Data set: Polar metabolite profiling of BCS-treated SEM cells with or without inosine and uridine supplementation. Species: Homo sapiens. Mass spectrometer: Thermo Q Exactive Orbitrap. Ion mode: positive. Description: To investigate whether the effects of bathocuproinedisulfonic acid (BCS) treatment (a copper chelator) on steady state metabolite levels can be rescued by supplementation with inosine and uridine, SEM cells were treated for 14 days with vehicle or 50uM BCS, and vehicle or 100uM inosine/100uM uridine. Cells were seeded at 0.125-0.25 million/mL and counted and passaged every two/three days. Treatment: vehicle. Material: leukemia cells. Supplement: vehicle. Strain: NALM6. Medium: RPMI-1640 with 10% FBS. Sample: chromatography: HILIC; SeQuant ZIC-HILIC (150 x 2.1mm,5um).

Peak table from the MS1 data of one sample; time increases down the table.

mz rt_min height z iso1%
232.140 9.58 1.2e5 - -
420.319 9.58 1.0e5 - -
324.059 9.58 9.8e4 - -
391.086 9.60 1.9e5 - -
428.384 9.60 1.4e5 - -
209.003 9.60 1.3e5 - -
388.086 9.60 1.0e5 - -
184.067 9.62 6.5e5 - -
338.076 9.62 4.7e5 - -
264.071 9.62 3.6e5 - -
281.140 9.62 1.4e5 - -
123.080 9.62 9.1e4 - -
141.066 9.62 8.7e4 - -
380.118 9.62 8.2e4 - -
184.049 9.64 4.7e5 - -
433.095 9.64 2.1e5 - -
303.068 9.64 1.9e5 - -
259.113 9.64 1.1e5 - -
357.055 9.66 5.2e5 - -
248.087 9.66 3.4e5 - -
243.026 9.66 3.4e5 - -
283.018 9.66 3.2e5 - -
747.608 9.66 1.3e5 - -
667.121 9.66 1.1e5 - -
179.064 9.66 1.0e5 - -
189.196 9.66 9.9e4 - -
149.060 9.66 8.4e4 - -
212.032 9.66 7.8e4 - -
416.001 9.66 7.5e4 - -
492.008 9.68 1.5e5 - -
344.227 9.68 8.6e4 - -
155.107 9.68 7.9e4 - -
410.373 9.70 1.5e5 - -
518.257 9.70 1.1e5 - -
160.097 9.70 8.8e4 - -
231.061 9.70 8.5e4 - -
477.368 9.70 7.7e4 - -
868.137 9.72 1.5e5 - -
290.145 9.72 1.0e5 - -
813.682 9.72 7.0e4 - -
407.042 9.73 6.9e5 - -
72.044 9.73 8.8e4 - -
277.102 9.75 9.0e5 - -
246.061 9.75 2.8e5 - -
442.100 9.75 2.2e5 - -
463.088 9.75 8.8e4 - -
339.103 9.77 9.4e5 - -
347.071 9.77 6.0e5 - -
295.113 9.77 5.8e5 - -
249.108 9.77 5.5e5 - -
203.066 9.77 5.0e5 - -
213.087 9.77 4.7e5 - -
214.071 9.77 4.0e5 - -
185.092 9.77 3.7e5 - -
721.506 9.77 2.8e5 - -
195.076 9.77 2.5e5 - -
329.061 9.77 2.5e5 - -
129.066 9.77 2.3e5 - -
390.102 9.77 1.6e5 - -
452.103 9.77 1.4e5 - -
290.057 9.77 1.1e5 - -
166.086 9.77 9.3e4 - -
142.050 9.77 8.8e4 - -
470.114 9.77 8.3e4 - -
143.045 9.77 7.7e4 - -
237.196 9.77 7.6e4 - -
290.240 9.77 7.2e4 - -
312.092 9.79 3.0e5 - -
361.037 9.79 1.3e5 - -
461.358 9.81 8.5e5 - -
234.077 9.81 2.4e5 - -
447.074 9.81 2.0e5 - -
156.102 9.81 9.3e4 - -
317.047 9.83 7.7e5 1 14
158.154 9.83 6.8e5 - -
319.063 9.83 6.6e5 - -
244.079 9.83 3.3e5 - -
389.130 9.83 2.9e5 - -
230.027 9.83 2.7e5 - -
369.053 9.83 2.0e5 - -
245.026 9.83 1.6e5 - -
333.021 9.83 1.2e5 - -
247.042 9.83 1.1e5 - -
183.029 9.83 8.6e4 - -
291.069 9.83 8.4e4 - -
598.000 9.85 2.7e5 - -
223.075 9.85 1.7e5 - -
431.079 9.85 1.5e5 - -
373.075 9.85 1.2e5 - -
261.037 9.85 1.2e5 - -
340.027 9.85 1.0e5 - -
263.050 9.85 9.3e4 - -
438.221 9.85 7.4e4 - -
144.138 9.85 6.9e4 - -
277.055 9.87 5.2e5 - -
299.037 9.87 4.6e5 - -
214.032 9.87 3.2e5 - -
348.062 9.87 1.7e5 - -
192.987 9.87 1.3e5 - -
315.011 9.87 1.1e5 - -
232.043 9.89 9.9e5 1 8
264.047 9.89 1.0e5 - -
160.097 9.89 8.4e4 - -
350.326 9.89 8.0e4 - -
289.053 9.91 7.9e5 - -
318.081 9.91 3.2e5 - -
445.382 9.91 1.6e5 - -
415.084 9.91 1.2e5 - -
302.243 9.91 1.2e5 - -
128.143 9.91 1.0e5 - -
500.023 9.91 9.7e4 - -
360.139 9.91 9.6e4 - -
458.307 9.91 8.9e4 - -
449.337 9.91 8.2e4 - -
570.457 9.91 7.5e4 - -
152.071 9.91 6.9e4 - -
200.184 9.91 6.5e4 - -
261.071 9.93 8.5e5 1 14
164.103 9.93 7.9e5 - -
102.128 9.93 6.0e5 - -
101.071 9.93 3.7e5 - -
363.032 9.93 2.9e5 - -
384.076 9.93 2.8e5 - -
412.389 9.93 1.9e5 - -
403.084 9.93 1.9e5 - -
327.032 9.93 1.5e5 - -
276.155 9.93 1.1e5 - -
504.965 9.93 1.1e5 - -
396.394 9.93 9.3e4 - -
187.071 9.93 8.8e4 - -
295.150 9.93 7.9e4 - -
451.119 9.93 7.8e4 - -
114.066 9.93 7.7e4 - -
295.085 9.93 7.4e4 - -
345.042 9.95 4.7e5 - -
291.082 9.95 3.2e5 - -
281.027 9.95 1.7e5 - -
482.996 9.95 1.6e5 - -
149.060 9.95 7.8e4 - -
182.081 9.95 7.4e4 - -
366.065 9.97 4.5e5 - -
205.082 9.97 4.4e5 - -
364.097 9.97 1.9e5 - -
273.037 9.97 1.4e5 - -
463.070 9.97 1.1e5 - -
245.077 9.97 1.0e5 - -
171.005 9.99 2.3e5 - -
274.055 9.99 2.3e5 - -
297.021 9.99 1.3e5 - -
130.123 9.99 1.1e5 - -
383.129 9.99 1.1e5 - -
346.124 10.01 5.5e5 1 15
252.993 10.01 4.2e5 - -
489.085 10.01 2.6e5 - -
271.044 10.01 2.3e5 - -
361.076 10.01 1.4e5 - -
173.044 10.01 1.3e5 - -
241.033 10.01 1.0e5 - -
169.049 10.01 8.8e4 - -
305.050 10.03 8.5e5 1 12
259.044 10.03 7.0e5 - -
393.102 10.03 6.3e5 1 17
249.060 10.03 4.2e5 - -
348.055 10.03 3.9e5 - -
200.055 10.03 2.8e5 - -
139.039 10.03 1.0e5 - -
407.081 10.03 9.9e4 - -
219.050 10.04 6.1e5 - -
304.066 10.04 4.8e5 - -
227.055 10.04 4.0e5 - -
182.045 10.04 2.2e5 - -
201.039 10.04 2.2e5 - -
213.039 10.04 2.0e5 - -
469.000 10.04 1.6e5 - -
411.113 10.04 1.6e5 - -
155.034 10.04 1.6e5 - -
228.050 10.04 1.4e5 - -
396.093 10.04 1.4e5 - -
97.027 10.04 1.3e5 - -
611.025 10.04 1.0e5 - -
230.175 10.04 1.0e5 - -
381.103 10.04 1.0e5 - -
81.045 10.04 9.9e4 - -
426.991 10.04 9.3e4 - -
175.148 10.04 8.9e4 - -
211.024 10.04 7.9e4 - -
275.039 10.06 8.2e5 1 14
589.044 10.06 4.1e5 - -
287.039 10.06 2.3e5 - -
167.034 10.06 2.0e5 - -
243.050 10.06 1.9e5 - -
458.022 10.06 1.5e5 - -
190.050 10.06 1.5e5 - -
131.118 10.06 1.2e5 - -
233.065 10.06 1.1e5 - -
169.013 10.06 9.5e4 - -
188.128 10.06 7.5e4 - -
257.029 10.06 7.0e4 - -
363.092 10.08 4.5e5 - -
334.076 10.08 1.9e5 - -
225.039 10.08 1.6e5 - -
345.081 10.08 1.4e5 - -
476.033 10.08 1.3e5 - -
265.055 10.08 1.1e5 - -
166.086 10.08 8.9e4 - -
165.018 10.08 8.5e4 - -
189.039 10.08 8.2e4 - -
88.039 10.08 7.6e4 - -
196.060 10.10 1.5e5 - -
448.119 10.10 1.2e5 - -
282.082 10.10 8.6e4 - -
330.102 10.12 2.3e5 - -
470.114 10.12 9.2e4 - -
422.035 10.14 9.4e5 1 10
335.058 10.14 3.4e5 - -
627.948 10.14 3.1e5 - -
295.065 10.14 2.5e5 - -
567.061 10.14 1.8e5 - -
303.047 10.14 1.5e5 - -
142.123 10.14 8.7e4 - -
734.061 10.14 8.5e4 - -
365.082 10.16 8.8e5 - -
239.066 10.16 8.4e5 - -
319.076 10.16 8.2e5 - -
275.087 10.16 7.7e5 - -
303.082 10.16 7.0e5 - -
191.066 10.16 5.6e5 - -
249.108 10.16 4.8e5 - -
277.102 10.16 4.3e5 - -
213.087 10.16 3.4e5 - -
292.133 10.16 2.1e5 - -
484.129 10.16 2.1e5 - -
200.040 10.16 2.0e5 - -
97.028 10.16 2.0e5 - -
81.998 10.16 1.5e5 - -
444.080 10.16 1.3e5 - -
439.020 10.16 1.0e5 - -
216.050 10.16 9.9e4 - -
147.029 10.16 9.7e4 - -
215.066 10.16 9.4e4 - -
400.305 10.18 9.0e4 - -
184.141 10.18 8.0e4 - -
759.974 10.20 3.1e5 1 36
165.051 10.20 2.2e5 - -
746.097 10.20 1.8e5 - -
507.964 10.20 1.3e5 - -
182.081 10.20 1.0e5 - -
137.059 10.20 8.0e4 - -
152.057 10.20 7.5e4 - -
160.097 10.20 7.4e4 - -
912.004 10.20 7.3e4 - -
254.085 10.20 6.3e4 - -
261.060 10.22 4.7e5 - -
344.108 10.22 3.6e5 - -
546.999 10.22 2.3e5 1 33
81.998 10.22 1.8e5 - -
191.019 10.22 1.7e5 - -
231.050 10.22 1.7e5 - -
564.920 10.22 1.3e5 - -
438.095 10.22 1.2e5 - -
337.171 10.22 1.1e5 - -
241.067 10.22 1.1e5 - -
295.211 10.22 1.0e5 - -
628.950 10.22 8.6e4 - -
315.174 10.22 8.5e4 - -
403.118 10.22 8.4e4 - -
545.959 10.22 7.4e4 - -
237.196 10.22 7.2e4 - -
218.046 10.24 8.5e4 - -
419.113 10.24 7.6e4 - -
348.070 10.26 7.3e5 1 14
551.952 10.26 2.0e5 - -
286.076 10.26 1.7e5 - -
525.030 10.26 1.1e5 - -
124.024 10.26 1.1e5 - -
567.969 10.26 1.0e5 - -
506.257 10.26 8.4e4 - -
429.040 10.26 7.1e4 - -
383.081 10.28 3.2e5 - -
589.009 10.28 2.0e5 - -
291.032 10.28 1.0e5 - -
139.018 10.28 7.2e4 - -
396.093 10.28 6.8e4 - -
257.076 10.30 7.9e5 - -
404.060 10.30 1.2e5 - -
366.085 10.30 9.6e4 - -
214.099 10.30 9.2e4 - -
293.050 10.30 8.6e4 - -
371.315 10.30 8.5e4 - -
149.060 10.30 7.9e4 - -
195.977 10.30 6.8e4 - -
381.082 10.32 7.1e5 - -
310.076 10.32 1.3e5 - -
563.922 10.32 1.1e5 - -
399.104 10.32 1.1e5 - -
518.257 10.32 8.4e4 - -
169.086 10.32 7.9e4 - -
458.307 10.32 7.7e4 - -
236.057 10.32 6.8e4 - -
364.067 10.34 3.1e5 - -
314.146 10.34 8.1e4 - -
269.211 10.34 6.4e4 - -
398.073 10.35 1.5e5 - -
358.367 10.35 7.2e4 - -
88.039 10.37 1.4e5 - -
280.066 10.37 1.3e5 - -
386.049 10.37 9.1e4 - -
116.034 10.37 9.0e4 - -
213.087 10.39 9.3e5 - -
132.077 10.39 7.4e5 1 10
415.098 10.39 7.3e5 - -
214.091 10.39 6.8e5 - -
250.092 10.39 6.8e5 - -
167.081 10.39 4.1e5 - -
214.071 10.39 3.8e5 - -
129.066 10.39 1.8e5 - -
288.071 10.39 1.6e5 - -
426.068 10.39 1.5e5 - -
202.071 10.39 1.2e5 - -
280.101 10.39 1.2e5 - -
137.071 10.39 1.1e5 - -
142.050 10.39 9.4e4 - -
207.061 10.39 9.1e4 - -
292.066 10.39 8.3e4 - -
416.001 10.39 7.8e4 - -
154.086 10.39 7.2e4 - -
216.196 10.39 7.1e4 - -
100.076 10.39 6.7e4 - -
199.033 10.41 4.5e5 - -
391.044 10.41 4.4e5 - -
159.040 10.41 2.3e5 - -
243.026 10.41 1.4e5 - -
225.016 10.43 1.7e5 - -
283.018 10.43 1.5e5 - -
207.005 10.43 9.8e4 - -
384.083 10.43 8.7e4 - -
200.184 10.43 7.1e4 - -
176.055 10.43 6.5e4 - -
125.076 10.43 6.3e4 - -
170.081 10.43 5.9e4 - -
127.039 10.45 1.8e5 - -
249.071 10.45 1.6e5 - -
205.082 10.45 1.5e5 - -
278.063 10.45 8.3e4 - -
322.295 10.45 5.8e4 - -
247.056 10.47 1.6e5 - -
147.080 10.47 6.2e4 - -
243.074 10.49 1.7e5 - -
261.037 10.49 1.4e5 - -
344.227 10.49 8.3e4 - -
392.047 10.49 6.5e4 - -
386.037 10.49 6.2e4 - -
360.113 10.51 9.3e5 1 13
305.097 10.51 3.1e5 - -
387.033 10.51 2.2e5 - -
703.573 10.51 7.1e4 - -
307.065 10.53 7.3e5 1 18
463.071 10.53 1.2e5 - -
233.065 10.53 7.7e4 - -
485.053 10.53 7.5e4 - -
718.573 10.53 7.3e4 - -
254.108 10.53 6.1e4 - -
365.069 10.55 1.0e6 1 10
524.124 10.55 8.7e4 - -
463.089 10.55 8.4e4 - -
189.051 10.55 6.6e4 - -
128.107 10.55 6.6e4 - -
132.077 10.57 6.9e5 - -
293.097 10.57 6.5e5 - -
260.076 10.57 4.3e5 - -
214.071 10.57 2.9e5 - -
171.077 10.57 2.5e5 - -
172.060 10.57 2.0e5 - -
129.066 10.57 1.7e5 - -
168.066 10.57 1.2e5 - -
141.066 10.57 1.2e5 - -
415.028 10.57 1.2e5 - -
451.119 10.57 1.1e5 - -
267.062 10.57 8.9e4 - -
156.066 10.57 8.6e4 - -
86.096 10.57 7.2e4 - -
138.019 10.57 6.5e4 - -
384.295 10.57 6.4e4 - -
327.079 10.59 1.8e5 - -
271.044 10.59 1.1e5 - -
243.645 10.59 9.4e4 - -
570.457 10.59 7.7e4 - -
172.116 10.59 7.0e4 - -
412.108 10.59 5.6e4 - -
381.042 10.61 2.2e5 - -
475.069 10.61 1.8e5 - -
265.055 10.61 9.5e4 - -
188.128 10.61 8.4e4 - -
444.379 10.63 4.8e5 - -
140.995 10.63 2.0e5 - -
208.982 10.63 1.9e5 - -
329.047 10.63 1.0e5 - -
458.307 10.63 7.9e4 - -
184.139 10.63 7.6e4 - -
167.034 10.63 7.1e4 - -
